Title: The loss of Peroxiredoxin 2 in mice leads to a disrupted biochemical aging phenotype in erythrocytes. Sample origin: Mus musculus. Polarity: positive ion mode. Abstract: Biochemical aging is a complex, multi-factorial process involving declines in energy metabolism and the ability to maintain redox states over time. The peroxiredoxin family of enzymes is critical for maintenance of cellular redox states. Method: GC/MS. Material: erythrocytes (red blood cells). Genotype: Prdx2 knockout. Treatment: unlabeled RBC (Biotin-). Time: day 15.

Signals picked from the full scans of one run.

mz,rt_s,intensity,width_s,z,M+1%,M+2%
252.2,326,1.1e5,1,-,-,-
174.1,326,1.1e5,1,-,-,-
150.2,326,8.9e4,1,-,-,-
119.0,326,7.9e4,1,-,-,-
175.0,326,7.8e4,1,-,-,-
247.1,326,7.6e4,1,-,-,-
246.2,326,6.6e4,1,-,-,-
208.1,326,1.7e5,2,-,-,-
131.2,326,1.2e5,3,-,-,-
223.9,326,1.1e5,1,-,-,-
195.1,326,7.2e4,1,-,-,-
267.0,326,7.2e4,3,1,25,-
66.1,327,6.5e4,3,-,-,-
99.2,327,1.7e5,2,-,-,-
71.1,327,2.8e5,2,-,-,-
280.7,327,6.3e4,3,-,-,-
84.2,327,1.3e5,2,-,-,-
55.2,327,7.3e4,2,-,-,-
112.1,327,6.3e4,1,-,-,-
86.1,328,2.5e5,1,-,-,-
70.1,328,2.3e5,2,-,-,-
56.1,328,2.2e5,2,-,-,-
98.2,328,1.2e5,2,-,-,-
125.3,328,8.7e4,2,-,-,-
206.1,328,8.3e4,2,-,-,-
198.3,329,7.1e4,2,-,-,-
67.0,329,6.5e4,2,-,-,-
211.1,329,1.4e5,1,-,-,-
253.0,329,7.1e4,1,-,-,-
281.2,329,2.4e5,2,-,-,-
205.6,329,6.8e4,3,-,-,-
282.2,330,8.3e4,1,-,-,-
130.8,330,6.7e4,2,-,-,-
267.1,330,7.9e4,1,-,-,-
96.0,331,8.2e4,1,-,-,-
170.1,331,6.4e4,4,-,-,-
144.2,331,7.4e4,2,-,-,-
84.1,332,1.5e5,2,-,-,-
149.2,332,1.1e5,2,-,-,-
114.2,332,9.2e4,1,-,-,-
84.0,332,1.1e5,2,-,-,-
71.4,332,8.5e4,2,-,-,-
120.2,333,8.0e4,1,-,-,-
392.2,333,1.9e5,2,1,29,20
211.1,333,6.5e4,2,-,-,-
252.2,334,1.8e5,1,1,22,20
206.5,334,1.7e5,3,-,-,-
168.3,334,1.7e5,2,-,-,-
219.3,334,1.5e5,2,-,-,-
232.1,334,1.0e5,1,1,26,-
163.2,334,7.6e4,1,-,-,-
282.3,334,6.8e4,2,-,-,-
191.1,334,3.1e5,1,-,-,-
77.5,334,2.8e5,2,-,-,-
206.2,334,2.8e5,2,-,-,-
59.1,334,2.2e5,1,1,9,-
216.3,334,1.9e5,1,-,-,-
188.2,334,1.9e5,2,-,-,-
193.1,334,1.6e5,1,-,-,-
247.3,334,1.6e5,1,-,-,-
131.0,334,1.4e5,2,-,-,-
132.4,334,1.4e5,2,-,-,-
66.1,334,1.3e5,2,-,-,-
71.1,334,1.1e5,1,-,-,-
174.1,334,1.1e5,1,-,-,-
190.1,334,1.1e5,1,-,-,-
158.0,334,1.1e5,1,1,20,-
76.1,334,1.0e5,7,-,-,-
133.3,334,1.0e5,1,-,-,-
204.4,334,9.0e4,2,-,-,-
119.0,334,8.0e4,2,-,-,-
217.3,334,7.3e4,2,-,-,-
70.0,334,7.2e4,2,-,-,-
195.2,334,6.9e4,1,-,-,-
175.1,334,6.7e4,1,-,-,-
218.1,334,6.7e4,2,-,-,-
95.3,334,6.5e4,1,-,-,-
160.5,334,6.3e4,2,-,-,-
132.9,334,1.7e5,1,-,-,-
151.1,334,1.5e5,1,1,15,-
103.1,334,9.7e4,1,-,-,-
131.4,334,6.9e4,1,-,-,-
87.0,334,6.3e4,2,-,-,-
120.1,336,8.6e4,1,-,-,-
56.1,338,9.2e4,2,-,-,-
78.1,338,7.0e4,4,-,-,-
186.4,338,8.3e4,2,-,-,-
197.3,338,8.1e4,2,-,-,-
196.3,338,7.3e4,2,-,-,-
131.2,338,2.0e5,2,-,-,-
266.2,338,1.9e5,1,1,22,18
59.1,338,1.0e5,2,-,-,-
71.0,338,1.0e5,1,-,-,-
134.2,338,8.4e4,2,-,-,-
204.9,338,8.3e4,2,-,-,-
177.1,339,2.1e5,1,-,-,-
100.1,339,2.0e5,2,1,15,-
130.9,339,1.9e5,2,-,-,-
76.1,339,1.9e5,2,-,-,-
152.1,339,1.7e5,1,-,-,-
221.1,339,1.4e5,2,-,-,-
242.3,339,1.4e5,1,-,-,-
191.1,339,1.3e5,2,-,-,-
178.3,339,1.2e5,1,-,-,-
71.4,339,1.1e5,2,-,-,-
158.0,339,1.1e5,1,-,-,-
150.1,339,9.7e4,1,-,-,-
102.1,339,8.4e4,1,-,-,-
153.0,339,8.3e4,1,-,-,-
104.0,339,7.0e4,2,-,-,-
70.0,339,6.8e4,3,-,-,-
133.1,339,1.7e5,2,-,-,-
58.1,339,1.4e5,2,-,-,-
243.1,339,1.0e5,1,-,-,-
117.2,339,9.9e4,1,-,-,-
369.2,339,8.3e4,1,-,-,-
57.1,339,7.4e4,2,-,-,-
191.7,339,7.8e4,2,-,-,-
84.1,339,6.3e4,2,-,-,-
51.2,340,6.7e4,1,-,-,-
96.3,340,8.1e4,4,-,-,-
240.1,341,7.6e4,2,-,-,-
97.1,341,6.3e4,3,-,-,-
146.7,342,3.0e5,2,-,-,-
56.1,342,2.6e5,1,-,-,-
120.1,342,1.1e5,2,-,-,-
59.1,342,8.2e4,2,-,-,-
55.3,342,8.2e4,2,-,-,-
171.2,342,7.6e4,1,-,-,-
131.1,342,7.5e4,2,-,-,-
239.2,342,6.9e4,1,-,-,-
208.1,342,1.5e5,2,-,-,-
170.2,342,9.2e4,2,-,-,-
392.2,342,8.6e4,2,-,-,-
119.7,342,6.4e4,2,-,-,-
99.4,342,8.8e4,1,-,-,-
52.2,343,6.9e4,1,-,-,-
144.2,344,2.8e5,1,-,-,-
66.1,344,1.3e5,2,-,-,-
145.1,344,8.7e4,2,-,-,-
187.9,345,6.4e4,2,-,-,-
202.0,345,6.3e4,1,-,-,-
202.3,345,1.1e5,1,-,-,-
221.3,345,9.1e4,2,-,-,-
131.2,345,8.8e4,2,-,-,-
206.5,345,8.2e4,2,-,-,-
341.2,345,6.3e4,3,-,-,-
174.2,345,6.3e4,1,-,-,-
188.2,346,7.8e4,2,-,-,-
198.1,346,8.8e4,1,-,-,-
177.0,346,8.8e4,2,-,-,-
206.2,346,8.5e4,6,-,-,-
145.9,347,8.7e4,4,-,-,-
68.7,347,6.9e4,3,-,-,-
210.6,347,2.7e5,2,-,-,-
281.2,347,1.5e5,2,-,-,-
212.0,348,1.3e5,1,-,-,-
193.2,348,8.4e4,2,-,-,-
270.3,348,7.7e4,2,-,-,-
255.2,348,1.9e5,1,-,-,-
133.0,348,1.4e5,2,-,-,-
227.0,348,1.4e5,1,-,-,-
209.1,348,9.5e4,6,-,-,-
120.0,348,6.9e4,3,-,-,-
74.1,349,2.4e5,1,-,-,-
253.3,349,1.8e5,1,-,-,-
188.1,349,9.8e4,1,-,-,-
144.4,349,9.1e4,1,-,-,-
254.2,349,8.3e4,1,-,-,-
58.3,349,7.9e4,1,-,-,-
72.1,349,2.8e5,1,-,-,-
56.2,349,8.9e4,1,-,-,-
161.2,349,8.7e4,1,-,-,-
55.2,349,7.0e4,2,-,-,-
57.1,349,7.0e4,1,-,-,-
206.7,350,1.7e5,3,-,-,-
191.1,351,1.2e5,3,-,-,-
73.9,351,8.6e4,1,-,-,-
206.5,354,1.1e5,2,-,-,-
191.2,354,1.0e5,2,-,-,-
282.1,354,6.3e4,3,-,-,-
131.1,355,8.2e4,2,-,-,-
189.2,356,1.4e5,1,-,-,-
66.0,356,7.9e4,2,-,-,-
69.3,356,7.4e4,1,-,-,-
96.0,357,6.8e4,2,-,-,-
120.1,358,7.7e4,3,-,-,-
98.0,358,1.2e5,2,-,-,-
210.2,358,8.1e4,2,-,-,-
98.3,358,1.0e5,2,-,-,-
97.6,358,7.3e4,2,-,-,-
132.2,358,1.1e5,3,-,-,-
75.0,359,3.1e5,3,-,-,-
188.3,359,2.8e5,1,-,-,-
170.1,359,1.1e5,2,-,-,-
65.3,359,7.7e4,2,-,-,-
204.3,359,6.3e4,3,-,-,-
170.6,359,2.5e5,1,-,-,-
188.1,359,2.1e5,1,-,-,-
99.0,359,2.1e5,2,-,-,-
130.1,359,1.8e5,2,-,-,-
131.1,359,1.6e5,2,-,-,-
100.0,359,1.3e5,1,-,-,-
59.0,359,1.3e5,2,-,-,-
87.1,359,1.2e5,2,-,-,-
172.2,359,1.2e5,1,-,-,-
133.0,359,1.0e5,2,-,-,-
58.1,359,8.6e4,3,-,-,-
116.1,359,7.9e4,1,-,-,-
52.3,359,7.0e4,1,-,-,-
66.0,359,3.0e5,2,-,-,-
72.1,359,2.3e5,2,-,-,-
145.1,359,1.7e5,2,-,-,-
99.2,359,1.5e5,2,-,-,-
173.1,359,1.4e5,2,-,-,-
70.1,359,8.4e4,2,-,-,-
78.3,359,6.5e4,2,-,-,-
71.2,360,8.2e4,3,-,-,-
209.1,360,9.9e4,2,-,-,-
56.1,361,9.4e4,1,-,-,-
112.3,361,8.8e4,1,-,-,-
114.2,361,8.7e4,1,-,-,-
193.2,361,6.7e4,2,-,-,-
55.2,361,9.7e4,2,-,-,-
206.2,361,7.7e4,6,-,-,-
70.2,362,9.0e4,2,-,-,-
190.6,362,8.9e4,2,-,-,-
150.2,362,8.1e4,1,-,-,-
192.2,362,2.4e5,2,-,-,-
163.2,362,9.2e4,1,-,-,-
123.2,362,7.7e4,2,-,-,-
237.3,362,1.1e5,1,-,-,-
76.1,362,1.0e5,5,-,-,-
179.1,362,8.4e4,1,1,14,-
177.2,362,7.6e4,2,-,-,-
51.1,362,6.3e4,2,-,-,-
238.1,363,6.6e4,2,-,-,-
86.1,364,1.2e5,1,-,-,-
131.1,364,8.1e4,1,-,-,-
241.0,365,7.9e4,1,-,-,-
74.6,365,1.0e5,3,-,-,-
191.2,366,9.1e4,2,-,-,-
66.1,366,6.7e4,3,-,-,-
187.9,366,7.0e4,1,-,-,-
267.0,367,6.6e4,3,-,-,-
280.9,367,8.3e4,1,-,-,-
216.2,368,1.0e5,1,-,-,-
119.9,368,6.3e4,3,-,-,-
101.2,368,1.4e5,1,-,-,-
209.1,368,7.9e4,2,-,-,-
72.1,368,2.1e5,2,-,-,-
206.7,368,1.5e5,3,-,-,-
146.4,368,1.2e5,3,-,-,-
58.2,368,7.5e4,2,-,-,-
99.1,368,6.6e4,2,-,-,-
143.8,368,6.5e4,2,-,-,-
128.1,369,1.5e5,1,-,-,-
56.1,369,1.2e5,1,-,-,-
70.0,369,9.5e4,2,-,-,-
169.6,369,9.0e4,3,-,-,-
143.1,369,7.3e4,2,-,-,-
114.2,369,1.4e5,1,-,-,-
96.5,369,6.5e4,1,-,-,-
201.2,370,1.1e5,1,-,-,-
174.2,370,2.8e5,1,-,-,-
171.2,370,7.6e4,1,-,-,-
223.3,371,1.8e5,1,-,-,-
66.0,371,6.4e4,1,-,-,-
104.0,372,2.7e5,2,-,-,-
130.0,372,1.7e5,2,-,-,-
279.8,372,1.5e5,1,-,-,-
96.0,372,1.5e5,1,-,-,-
287.9,372,1.2e5,1,-,-,-
278.9,372,1.0e5,1,-,-,-
286.7,372,9.6e4,2,-,-,-
266.1,372,7.5e4,2,-,-,-
67.0,372,7.3e4,1,-,-,-
101.7,372,6.9e4,2,-,-,-
238.2,372,6.7e4,1,-,-,-
222.1,372,3.0e5,2,-,-,-
145.1,372,2.9e5,1,-,-,-
56.1,372,2.9e5,2,-,-,-
178.1,372,2.8e5,1,-,-,-
197.1,372,2.8e5,1,1,21,6
78.0,372,2.6e5,2,-,-,-
292.2,372,2.6e5,2,-,-,-
220.3,372,2.5e5,1,-,-,-
107.0,372,2.5e5,2,-,-,-
187.8,372,2.4e5,2,-,-,-
280.3,372,2.4e5,2,-,-,-
290.2,372,2.3e5,2,-,-,-
311.1,372,2.3e5,2,-,-,-
222.9,372,2.3e5,1,-,-,-
85.1,372,2.2e5,1,-,-,-
114.2,372,2.1e5,2,-,-,-
268.1,372,2.0e5,1,-,-,-
287.2,372,2.0e5,2,-,-,-
203.1,372,1.9e5,2,-,-,-
175.2,372,1.8e5,2,-,-,-
288.5,372,1.8e5,2,-,-,-
150.1,372,1.6e5,2,-,-,-
79.1,372,1.6e5,1,-,-,-
51.1,372,1.5e5,2,-,-,-
174.4,372,1.5e5,1,-,-,-
165.9,372,1.4e5,2,-,-,-
176.1,372,1.4e5,2,-,-,-
88.3,372,1.3e5,2,-,-,-
129.2,372,1.3e5,2,-,-,-
308.0,372,1.3e5,1,-,-,-
278.0,372,1.2e5,1,-,-,-
143.2,372,1.2e5,3,-,-,-
254.1,372,1.1e5,2,-,-,-
112.2,372,1.1e5,1,-,-,-
239.0,372,9.8e4,2,-,-,-
186.9,372,9.4e4,1,-,-,-
252.0,372,9.0e4,2,-,-,-
53.1,372,8.9e4,2,-,-,-
306.0,372,8.7e4,1,-,-,-
229.1,372,7.6e4,1,-,-,-
50.3,372,7.3e4,1,-,-,-
109.9,372,7.1e4,1,-,-,-
109.0,372,6.4e4,1,-,-,-
62.1,372,6.3e4,2,-,-,-
255.1,372,2.8e5,1,1,18,17
90.0,372,2.8e5,2,-,-,-
102.1,372,2.2e5,2,-,-,-
63.1,372,1.8e5,2,-,-,-
101.0,372,1.7e5,1,-,-,-
113.0,372,1.7e5,2,-,-,-
106.0,372,1.6e5,2,-,-,-
84.2,372,1.4e5,1,-,-,-
66.2,372,1.1e5,2,-,-,-
142.2,372,8.1e4,1,-,-,-
204.4,372,2.5e5,2,-,-,-
158.2,372,2.5e5,1,-,-,-
164.3,372,1.2e5,2,-,-,-
218.2,372,1.1e5,1,-,-,-
159.1,372,6.9e4,2,-,-,-
86.1,373,8.6e4,3,-,-,-
68.2,373,6.9e4,2,-,-,-
206.5,373,1.7e5,1,-,-,-
160.2,373,1.8e5,2,-,-,-
144.1,373,8.3e4,4,-,-,-
125.9,373,7.3e4,2,-,-,-
54.1,374,7.5e4,1,-,-,-
98.4,374,7.1e4,3,-,-,-
114.4,374,6.6e4,2,-,-,-
128.1,374,2.3e5,2,-,-,-
126.3,374,1.6e5,4,-,-,-
99.1,374,1.1e5,2,-,-,-
100.1,374,1.7e5,2,-,-,-
113.9,374,8.6e4,2,-,-,-
98.0,374,8.3e4,2,-,-,-
169.4,374,6.4e4,2,-,-,-
197.2,375,1.3e5,1,1,14,-
221.3,375,7.4e4,1,-,-,-
149.0,376,7.2e4,2,-,-,-
133.3,376,7.7e4,1,-,-,-
78.0,376,6.6e4,2,-,-,-
133.3,378,6.3e4,2,-,-,-
221.2,379,8.9e4,2,-,-,-
206.6,380,2.1e5,2,-,-,-
86.1,380,9.2e4,3,-,-,-
300.2,380,7.6e4,3,-,-,-
188.2,380,6.4e4,2,-,-,-
191.2,380,1.2e5,2,-,-,-
192.3,380,1.0e5,1,-,-,-
189.3,380,9.4e4,2,-,-,-
150.1,380,7.1e4,1,-,-,-
114.2,380,7.1e4,1,-,-,-
341.1,380,7.2e4,3,-,-,-
68.6,380,1.0e5,2,-,-,-
205.0,381,6.8e4,1,-,-,-
96.1,381,7.9e4,3,-,-,-
169.3,382,1.3e5,1,-,-,-
281.1,382,9.3e4,1,-,-,-
70.1,382,7.5e4,2,-,-,-
208.9,382,7.0e4,1,-,-,-
57.1,382,6.3e4,2,-,-,-
209.2,382,7.2e4,4,-,-,-
158.3,383,1.2e5,1,1,16,-
146.5,384,1.5e5,2,-,-,-
206.2,384,9.3e4,4,-,-,-
111.7,385,7.1e4,2,-,-,-
77.0,385,2.9e5,2,-,-,-
266.1,385,2.0e5,1,-,-,-
316.2,385,2.0e5,1,1,20,11
151.1,385,1.6e5,1,-,-,-
178.1,385,9.8e4,1,-,-,-
133.0,385,9.6e4,3,-,-,-
192.1,385,9.2e4,2,-,-,-
100.0,385,9.0e4,2,-,-,-
71.4,385,8.1e4,3,-,-,-
315.2,385,8.1e4,2,-,-,-
281.5,385,7.1e4,2,-,-,-
174.0,385,6.9e4,2,-,-,-
267.1,385,6.9e4,2,-,-,-
299.2,385,9.4e4,4,-,-,-
100.2,385,7.8e4,3,-,-,-
72.1,385,2.1e5,3,-,-,-
